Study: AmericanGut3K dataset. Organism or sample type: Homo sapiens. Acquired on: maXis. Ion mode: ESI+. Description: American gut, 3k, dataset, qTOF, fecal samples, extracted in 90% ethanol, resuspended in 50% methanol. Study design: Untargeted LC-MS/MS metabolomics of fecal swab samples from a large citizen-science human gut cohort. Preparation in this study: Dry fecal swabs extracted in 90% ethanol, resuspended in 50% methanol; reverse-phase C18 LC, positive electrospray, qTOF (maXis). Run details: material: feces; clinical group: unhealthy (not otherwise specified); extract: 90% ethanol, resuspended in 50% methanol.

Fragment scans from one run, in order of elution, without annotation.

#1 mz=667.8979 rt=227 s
```text
83.093[82]
87.046[258]
89.059[1000]
102.067[109]
115.074[110]
133.085[915]
155.103[127]
177.111[337]
188.107[109]
199.129[95]
207.127[75]
221.139[185]
237.079[115]
239.118[120]
243.151[152]
252.174[87]
254.139[115]
261.127[64]
265.170[110]
276.154[92]
309.195[70]
321.192[73]
339.725[85]
441.262[68]
559.164[65]
614.390[67]
656.901[200]
657.409[241]
657.913[121]
659.390[149]
659.894[144]
660.895[78]
665.426[222]
665.927[127]
666.326[65]
667.904[593]
```

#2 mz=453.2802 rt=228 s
```text
80.055[176]
89.059[706]
102.067[243]
111.072[47]
124.081[243]
133.085[1000]
142.094[59]
144.073[131]
146.097[93]
151.064[86]
164.101[83]
166.092[165]
168.109[81]
175.102[53]
177.110[551]
177.953[53]
188.102[145]
190.122[51]
199.125[83]
205.120[48]
215.129[405]
217.102[67]
221.138[228]
243.119[88]
243.153[159]
265.171[71]
283.178[98]
405.212[66]
435.255[74]
```

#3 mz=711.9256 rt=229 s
```text
87.043[100]
89.060[692]
124.078[103]
133.087[845]
166.089[117]
175.094[267]
219.065[103]
221.140[173]
232.136[135]
244.131[129]
265.159[100]
408.235[88]
437.239[123]
438.061[91]
474.219[91]
555.101[100]
595.332[91]
628.634[109]
629.978[94]
695.345[88]
700.926[390]
701.429[211]
701.942[235]
703.413[414]
703.920[182]
704.451[129]
704.929[100]
708.455[141]
709.446[851]
709.953[349]
710.373[103]
711.931[1000]
```

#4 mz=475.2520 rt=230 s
```text
80.055[96]
87.046[34]
89.060[309]
102.067[72]
113.057[12]
115.075[11]
124.081[109]
131.070[27]
133.085[292]
134.088[22]
144.076[14]
146.095[68]
155.099[71]
166.090[37]
168.106[39]
175.098[24]
177.112[226]
188.105[35]
190.118[13]
191.087[13]
199.128[35]
210.114[20]
221.138[54]
229.807[13]
232.132[29]
237.156[12]
239.146[15]
243.150[14]
265.171[33]
283.186[14]
284.188[15]
287.167[11]
309.194[17]
395.182[11]
475.252[1000]
```

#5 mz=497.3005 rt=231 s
```text
80.055[117]
89.060[764]
90.062[80]
102.067[173]
107.068[70]
115.075[70]
124.080[270]
125.094[78]
131.070[115]
133.086[1000]
144.078[402]
146.092[83]
155.101[356]
166.091[351]
168.106[98]
175.095[90]
177.113[852]
178.113[121]
186.124[81]
188.102[471]
199.128[175]
210.118[190]
215.128[612]
216.129[76]
221.135[233]
232.129[182]
243.143[125]
250.806[94]
265.163[115]
287.182[70]
298.170[76]
479.282[230]
480.282[113]
481.260[80]
491.282[77]
```

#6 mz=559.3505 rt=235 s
```text
87.043[20]
89.060[64]
97.100[14]
115.076[19]
117.071[18]
125.095[22]
133.085[114]
166.094[17]
168.108[17]
177.110[25]
188.105[21]
197.118[18]
215.128[1000]
216.131[134]
221.136[23]
232.135[29]
239.164[23]
243.154[21]
259.155[121]
285.170[17]
303.178[85]
304.186[19]
347.202[38]
391.225[17]
393.208[17]
435.263[18]
523.315[186]
524.319[48]
525.314[20]
541.321[129]
542.297[15]
543.331[18]
555.995[22]
557.307[84]
557.646[36]
559.347[139]
```

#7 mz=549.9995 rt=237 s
```text
80.055[234]
87.042[208]
89.059[714]
90.062[90]
102.068[354]
124.080[99]
126.108[53]
131.068[98]
133.085[1000]
134.090[100]
136.084[66]
146.095[138]
155.099[219]
164.103[88]
166.091[81]
175.092[88]
177.112[892]
183.778[55]
190.115[72]
191.769[83]
199.124[191]
200.124[46]
210.116[70]
221.139[198]
222.136[59]
232.132[78]
243.152[246]
261.128[51]
265.165[120]
283.176[72]
287.179[62]
298.172[66]
327.199[51]
351.214[48]
525.276[66]
548.286[74]
```

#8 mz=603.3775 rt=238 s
```text
87.043[40]
89.059[134]
90.065[14]
97.100[13]
125.097[43]
131.076[19]
133.086[58]
136.093[14]
151.104[17]
161.117[14]
177.112[33]
189.112[12]
197.113[34]
199.136[22]
213.149[17]
215.128[1000]
216.133[104]
217.129[19]
221.137[21]
241.142[32]
243.153[18]
259.154[119]
260.160[20]
265.169[12]
303.180[83]
345.182[15]
347.204[66]
391.236[21]
435.256[15]
479.284[20]
567.279[21]
567.333[107]
568.340[53]
585.350[154]
586.355[60]
603.378[223]
```

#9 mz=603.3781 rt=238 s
```text
80.006[16]
89.060[124]
125.096[17]
133.085[56]
146.097[16]
153.096[13]
177.111[14]
180.102[20]
215.071[13]
215.128[1000]
216.132[80]
241.140[18]
254.119[19]
259.154[129]
260.154[46]
261.027[12]
285.168[18]
303.181[86]
304.180[19]
309.196[20]
329.188[12]
331.179[13]
347.207[35]
391.240[21]
417.251[14]
435.260[25]
479.272[16]
567.332[139]
568.336[48]
585.352[145]
586.350[26]
591.802[17]
599.685[15]
601.337[19]
601.683[23]
603.377[179]
```

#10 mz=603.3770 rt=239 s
```text
87.044[32]
89.061[150]
97.103[37]
124.079[47]
133.084[237]
147.069[33]
166.088[51]
171.107[36]
177.110[94]
178.115[28]
197.119[65]
208.137[25]
215.127[1000]
216.104[30]
216.131[141]
217.135[39]
221.140[45]
232.132[36]
239.171[29]
254.140[27]
259.156[198]
303.176[103]
304.187[45]
347.208[95]
481.273[29]
567.335[137]
568.346[29]
585.353[209]
586.344[57]
587.365[37]
588.364[26]
597.845[28]
600.343[53]
601.339[106]
601.672[75]
603.376[321]
```

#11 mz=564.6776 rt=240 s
```text
80.056[250]
87.047[83]
89.060[1000]
102.068[140]
103.046[76]
114.064[65]
124.081[205]
133.087[646]
144.077[88]
146.093[182]
155.100[351]
161.027[86]
164.102[61]
166.091[67]
173.077[59]
175.096[110]
177.113[550]
178.121[72]
185.133[56]
185.958[67]
188.098[130]
199.125[309]
221.141[297]
243.153[104]
247.835[58]
256.115[56]
263.146[99]
265.159[77]
267.107[59]
276.161[90]
281.940[74]
309.192[72]
362.231[65]
441.303[90]
478.968[88]
532.935[72]
```

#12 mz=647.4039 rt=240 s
```text
87.043[41]
89.059[91]
125.096[33]
133.087[182]
134.091[17]
135.089[26]
171.104[30]
177.111[41]
197.116[89]
215.127[1000]
216.134[125]
217.134[19]
239.146[17]
241.140[32]
259.155[165]
260.156[19]
286.167[18]
303.183[167]
304.177[26]
347.204[45]
348.210[21]
373.222[29]
479.285[21]
509.239[19]
523.312[36]
611.364[81]
612.362[48]
613.365[38]
629.325[22]
629.378[157]
630.378[59]
631.385[24]
644.374[27]
645.022[31]
645.847[24]
647.404[368]
```

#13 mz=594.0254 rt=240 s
```text
80.054[119]
87.043[50]
89.060[290]
90.060[60]
102.068[201]
124.081[192]
131.071[50]
133.085[1000]
134.088[54]
144.077[145]
146.094[47]
154.067[45]
155.101[123]
166.089[44]
168.108[85]
177.112[443]
188.102[119]
195.105[46]
199.089[53]
199.127[93]
201.118[45]
210.117[78]
221.139[236]
232.123[49]
239.148[50]
265.168[108]
287.183[49]
298.167[51]
301.851[58]
316.840[45]
590.993[50]
591.029[67]
591.301[99]
591.660[42]
592.004[49]
592.311[44]
```

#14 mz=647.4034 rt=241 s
```text
89.059[100]
113.059[13]
125.095[46]
133.084[98]
155.099[13]
177.109[30]
190.121[17]
197.116[47]
215.127[1000]
216.130[151]
217.135[30]
221.138[28]
241.144[61]
254.144[22]
259.155[152]
260.162[20]
285.168[18]
303.179[131]
304.181[39]
329.217[19]
347.179[18]
347.211[44]
353.223[20]
391.227[15]
551.369[18]
580.844[14]
611.363[93]
612.304[15]
612.377[59]
613.365[24]
629.315[20]
629.376[141]
630.375[56]
631.377[22]
644.013[13]
647.402[228]
```

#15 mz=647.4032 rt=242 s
```text
86.096[34]
89.059[101]
115.074[56]
133.084[216]
168.111[73]
177.111[107]
197.116[82]
215.065[38]
215.127[1000]
216.126[142]
221.145[43]
233.135[48]
259.158[148]
303.179[148]
304.185[38]
310.697[37]
347.201[97]
479.288[38]
524.312[40]
526.215[50]
529.319[34]
530.298[37]
555.345[41]
611.365[122]
612.370[92]
613.346[46]
629.362[146]
630.373[75]
631.384[35]
638.365[64]
643.695[35]
644.012[57]
644.387[98]
645.347[94]
645.690[67]
647.405[210]
```

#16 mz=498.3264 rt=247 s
```text
80.055[58]
87.043[41]
89.058[124]
102.068[26]
124.079[32]
133.083[158]
144.076[28]
146.092[60]
155.107[25]
175.111[28]
177.113[44]
178.119[36]
181.044[28]
188.112[43]
199.084[28]
199.133[1000]
200.136[137]
221.137[25]
229.144[42]
230.137[29]
236.127[24]
244.168[32]
246.147[36]
259.141[23]
279.056[28]
345.877[24]
419.260[43]
439.176[24]
460.972[25]
463.289[228]
464.302[77]
468.165[24]
475.186[24]
487.238[32]
495.175[24]
498.324[183]
```

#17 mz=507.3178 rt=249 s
```text
79.057[30]
103.041[24]
109.100[46]
119.051[25]
119.082[27]
131.070[25]
133.085[56]
137.098[28]
139.116[34]
147.111[25]
166.089[25]
177.111[64]
181.120[27]
188.107[32]
195.140[37]
199.132[1000]
200.136[194]
225.157[41]
243.154[58]
267.161[25]
287.183[54]
317.198[28]
357.208[38]
389.151[45]
406.242[31]
419.267[25]
422.053[29]
422.823[27]
427.170[28]
431.262[26]
463.155[29]
463.268[30]
504.282[136]
505.016[26]
505.294[46]
507.324[29]
```

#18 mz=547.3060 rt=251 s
```text
81.074[13]
87.045[27]
89.061[84]
124.080[28]
132.890[11]
133.085[100]
134.089[16]
143.094[12]
144.076[27]
146.095[22]
147.081[14]
155.101[19]
157.109[12]
177.113[82]
179.098[13]
190.121[11]
193.769[12]
199.092[13]
199.133[118]
210.121[19]
221.139[40]
232.130[15]
243.154[14]
244.801[11]
286.040[11]
287.180[21]
298.176[16]
299.180[12]
361.927[11]
370.747[11]
395.233[11]
533.968[11]
539.552[11]
544.312[21]
545.307[15]
547.308[1000]
```

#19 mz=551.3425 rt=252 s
```text
87.045[43]
88.048[35]
89.060[104]
93.075[37]
110.099[32]
115.078[29]
131.069[35]
133.087[102]
142.945[49]
153.095[34]
175.094[34]
177.117[30]
182.082[30]
183.136[49]
199.132[1000]
200.136[148]
220.086[41]
225.160[41]
229.148[48]
235.799[35]
236.157[32]
243.160[71]
251.131[39]
258.091[46]
285.864[31]
286.026[35]
310.017[31]
331.220[34]
332.190[48]
354.195[35]
375.242[30]
423.148[30]
428.146[30]
449.009[50]
548.314[297]
549.306[133]
```

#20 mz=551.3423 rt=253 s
```text
87.041[50]
89.060[108]
110.105[29]
139.109[39]
155.105[65]
161.115[32]
177.114[32]
178.106[39]
183.137[41]
191.776[44]
192.098[38]
198.031[37]
199.132[1000]
200.136[93]
201.140[50]
202.119[73]
207.996[31]
211.115[29]
221.139[31]
225.148[52]
229.148[46]
241.005[30]
243.123[38]
243.159[131]
254.146[33]
265.177[33]
289.165[29]
293.156[36]
327.108[31]
331.209[73]
458.273[31]
476.938[29]
548.248[66]
548.318[148]
549.277[109]
549.318[98]
```

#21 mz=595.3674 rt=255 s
```text
81.072[38]
87.043[53]
102.069[59]
119.090[31]
133.080[66]
146.095[35]
155.103[39]
177.113[52]
182.821[44]
183.139[30]
188.106[53]
199.103[71]
199.134[1000]
200.136[113]
201.139[53]
243.163[47]
250.805[44]
276.147[38]
280.158[46]
305.021[42]
308.141[31]
313.201[31]
324.866[39]
331.218[75]
332.176[32]
355.154[52]
357.169[56]
534.750[42]
547.851[36]
578.026[36]
588.261[32]
591.335[30]
592.293[56]
592.339[400]
593.279[34]
593.338[73]
```

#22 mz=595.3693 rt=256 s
```text
81.032[53]
87.044[38]
89.060[43]
93.069[54]
109.097[39]
146.070[40]
149.051[44]
155.106[32]
157.117[44]
188.101[39]
190.121[81]
195.142[38]
199.132[1000]
200.137[169]
207.171[32]
243.157[45]
244.158[32]
265.154[34]
270.180[45]
300.146[33]
305.202[40]
309.186[43]
324.177[50]
337.239[38]
377.217[42]
419.171[34]
423.163[33]
458.083[33]
463.261[47]
477.146[37]
553.297[55]
562.841[34]
569.309[33]
591.971[33]
592.339[108]
592.754[33]
```

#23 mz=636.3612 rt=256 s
```text
87.045[86]
89.060[215]
90.062[58]
102.068[67]
103.037[50]
124.078[66]
133.086[199]
135.095[39]
177.113[109]
180.126[46]
183.133[50]
186.087[75]
188.062[39]
188.099[47]
195.125[39]
199.133[1000]
200.133[82]
221.138[121]
222.110[47]
242.118[46]
243.156[95]
251.075[47]
255.149[42]
276.155[70]
288.084[42]
291.163[42]
298.174[46]
338.671[50]
353.222[52]
448.267[52]
532.579[48]
588.341[42]
595.680[47]
633.083[42]
633.303[44]
636.363[823]
```

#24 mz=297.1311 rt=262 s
```text
74.932[122]
95.087[141]
155.112[154]
157.092[138]
174.068[103]
175.112[77]
178.089[103]
195.119[80]
210.097[131]
213.051[61]
215.004[67]
235.138[64]
236.091[83]
236.122[122]
237.108[256]
242.003[83]
254.072[58]
263.138[83]
272.917[64]
274.918[83]
284.772[83]
286.131[115]
294.983[51]
295.154[147]
297.128[1000]
```

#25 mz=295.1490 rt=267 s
```text
93.072[80]
95.088[130]
109.100[123]
126.946[63]
135.118[86]
153.128[80]
158.961[123]
171.137[143]
232.122[100]
235.127[159]
236.144[120]
293.285[73]
295.148[1000]
```

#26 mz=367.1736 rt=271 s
```text
123.083[80]
143.107[71]
164.117[65]
165.124[56]
166.045[53]
183.102[77]
187.152[83]
191.109[80]
197.156[59]
225.151[95]
228.934[77]
231.113[56]
247.131[178]
259.145[77]
267.047[89]
269.211[98]
307.110[80]
307.148[312]
308.156[50]
319.210[95]
343.201[53]
351.193[77]
365.154[163]
367.175[1000]
```

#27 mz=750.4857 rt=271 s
```text
90.063[66]
113.001[61]
124.080[64]
127.036[81]
129.100[56]
133.088[223]
143.107[1000]
177.107[64]
193.050[64]
199.134[90]
243.151[56]
288.175[64]
392.680[71]
400.185[68]
431.060[78]
447.209[71]
465.266[73]
477.066[64]
497.281[61]
535.025[61]
573.214[78]
580.986[68]
581.055[59]
619.051[81]
636.973[71]
657.138[83]
658.475[61]
667.219[59]
733.467[166]
744.931[61]
747.247[139]
747.382[103]
747.436[105]
747.924[90]
748.255[83]
750.491[885]
```

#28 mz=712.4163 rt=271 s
```text
85.031[77]
89.061[212]
105.069[94]
119.119[119]
144.080[85]
159.114[82]
166.086[91]
175.100[85]
217.105[113]
230.140[102]
251.816[88]
273.081[125]
317.187[79]
317.215[79]
320.150[96]
324.740[116]
347.158[91]
369.172[79]
369.228[77]
429.108[102]
430.125[91]
477.034[85]
500.866[88]
518.956[85]
529.294[85]
563.865[94]
594.049[79]
595.347[111]
613.267[82]
648.354[82]
706.002[88]
708.491[82]
708.930[82]
709.246[91]
710.479[88]
712.417[1000]
```

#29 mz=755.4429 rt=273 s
```text
89.060[92]
133.085[35]
139.105[36]
143.106[96]
144.108[35]
159.118[35]
183.135[50]
243.154[40]
265.105[35]
265.172[36]
265.991[33]
275.193[36]
300.322[33]
386.111[38]
393.206[41]
409.779[36]
429.113[58]
429.144[33]
439.119[31]
500.790[53]
507.253[38]
518.807[41]
586.980[41]
594.626[35]
639.345[33]
654.753[49]
674.215[31]
689.013[31]
712.987[35]
752.400[47]
752.475[39]
753.123[38]
753.280[45]
753.405[66]
753.483[58]
755.442[1000]
```

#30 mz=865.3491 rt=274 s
```text
89.059[76]
133.088[87]
159.117[78]
161.134[66]
208.971[76]
221.135[80]
245.053[66]
269.032[71]
286.061[73]
289.097[87]
341.261[61]
386.100[102]
393.067[78]
411.021[61]
454.143[64]
474.141[61]
485.020[64]
642.516[66]
665.292[102]
685.323[61]
687.360[78]
741.557[71]
757.567[106]
774.077[61]
775.131[76]
776.910[61]
780.148[78]
787.078[76]
799.298[113]
800.512[73]
805.274[66]
807.406[71]
817.618[92]
863.112[76]
863.538[80]
865.353[1000]
```

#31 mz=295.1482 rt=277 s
```text
78.114[124]
98.111[80]
107.087[94]
133.066[110]
135.116[119]
136.051[75]
147.119[72]
175.110[58]
177.108[61]
195.799[44]
203.184[77]
235.133[271]
237.149[116]
274.003[66]
292.253[44]
293.130[50]
293.208[52]
295.151[1000]
```

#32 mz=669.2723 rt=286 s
```text
113.062[84]
131.063[74]
133.093[123]
161.134[92]
166.065[74]
168.108[84]
175.096[82]
177.113[171]
181.159[123]
185.130[84]
201.113[92]
225.185[135]
226.930[77]
230.121[100]
254.145[79]
271.151[90]
311.195[92]
313.862[84]
373.189[118]
375.999[79]
378.042[82]
429.195[82]
452.235[77]
489.222[118]
493.239[97]
506.965[82]
513.146[84]
515.258[90]
590.277[84]
603.311[82]
609.268[95]
610.458[77]
666.840[143]
667.039[77]
667.413[107]
669.274[1000]
```

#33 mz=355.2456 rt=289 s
```text
111.079[30]
140.074[33]
143.085[27]
161.092[21]
171.133[26]
195.133[35]
202.083[20]
214.072[26]
218.133[19]
223.076[20]
226.056[26]
230.135[27]
296.083[27]
313.995[27]
342.196[27]
353.161[20]
355.244[1000]
```

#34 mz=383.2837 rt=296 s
```text
89.060[18]
133.085[18]
171.138[1000]
172.140[150]
365.251[95]
366.256[18]
381.186[25]
```

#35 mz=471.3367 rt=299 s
```text
89.059[21]
133.086[25]
171.138[1000]
172.141[107]
177.112[25]
303.217[11]
453.305[150]
454.311[47]
455.313[10]
469.206[16]
471.333[39]
```

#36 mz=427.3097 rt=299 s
```text
89.059[22]
133.085[23]
171.138[1000]
172.141[108]
173.144[15]
177.112[13]
409.280[133]
410.280[27]
427.303[19]
```

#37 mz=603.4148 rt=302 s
```text
89.059[46]
133.086[72]
171.138[1000]
172.141[113]
177.112[32]
215.164[11]
221.137[14]
265.169[10]
303.217[23]
541.358[13]
585.385[269]
586.389[80]
587.391[18]
603.414[263]
```

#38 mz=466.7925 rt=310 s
```text
89.060[130]
127.112[37]
133.083[39]
144.075[32]
146.111[24]
161.130[24]
164.111[26]
171.137[1000]
172.033[23]
172.143[166]
175.096[25]
188.105[38]
207.126[22]
221.132[25]
243.152[24]
247.077[23]
251.159[23]
259.200[26]
273.164[28]
276.168[31]
277.110[23]
287.162[52]
289.174[39]
295.689[24]
317.197[24]
347.190[31]
395.110[22]
396.154[23]
401.155[27]
407.201[43]
458.781[38]
465.253[33]
```

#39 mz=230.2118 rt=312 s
```text
151.148[51]
184.202[113]
202.215[251]
212.199[230]
213.182[54]
213.209[143]
230.214[1000]
```

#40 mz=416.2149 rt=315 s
```text
77.005[12]
91.056[19]
93.065[15]
99.042[13]
100.910[13]
101.058[11]
107.084[33]
117.091[12]
119.028[15]
119.058[11]
119.085[1000]
120.088[123]
121.100[23]
129.054[56]
133.063[60]
135.080[203]
136.074[16]
139.109[11]
145.105[24]
151.026[13]
152.098[11]
161.132[13]
175.153[13]
177.158[11]
178.123[12]
179.103[15]
221.161[13]
227.185[11]
239.164[14]
268.104[10]
281.135[23]
377.145[13]
391.149[25]
414.204[17]
416.215[27]
```
